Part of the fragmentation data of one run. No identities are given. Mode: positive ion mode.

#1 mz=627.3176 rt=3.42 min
(542.0106,0.04) (560.0239,0.03)
(569.3176,0.05) (624.0348,0.41)
(625.0367,0.09) (627.3186,1.00)

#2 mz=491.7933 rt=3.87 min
(89.0603,0.30) (133.0837,1.00)
(144.0780,0.26) (177.1099,0.57)
(490.2363,0.30)

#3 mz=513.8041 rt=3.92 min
(89.0603,0.55) (133.0840,1.00)
(144.0770,0.54) (177.1109,0.63)
(511.3015,0.42)

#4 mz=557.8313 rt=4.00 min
(89.0607,0.40) (133.0847,1.00)
(177.1116,0.44) (388.8923,0.40)

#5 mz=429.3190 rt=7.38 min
(337.2049,0.09) (339.2189,0.05)
(353.1808,0.10) (355.2148,0.29)
(356.2174,0.06) (371.1875,0.10)
(373.2264,0.14) (429.3191,1.00)

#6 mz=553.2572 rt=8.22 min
(343.2240,0.04) (419.1952,0.03)
(550.6240,0.13) (551.6276,0.08)
(553.2579,1.00)

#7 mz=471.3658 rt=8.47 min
(311.2961,0.05) (471.3665,1.00)

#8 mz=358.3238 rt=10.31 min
(161.0976,0.06) (163.1110,0.05)
(203.1421,0.08) (219.1733,1.00)
(220.1779,0.07) (273.2191,0.13)
(274.2167,0.04) (301.2534,0.04)
(343.2997,0.15)

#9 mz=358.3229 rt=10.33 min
(161.0949,0.04) (163.1116,0.04)
(203.1402,0.11) (217.1597,0.04)
(219.1741,1.00) (220.1780,0.11)
(273.2193,0.10) (343.3012,0.14)

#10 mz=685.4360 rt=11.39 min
(190.9021,0.02) (685.4376,1.00)

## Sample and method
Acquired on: impact
Method: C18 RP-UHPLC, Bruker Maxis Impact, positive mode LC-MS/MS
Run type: blank
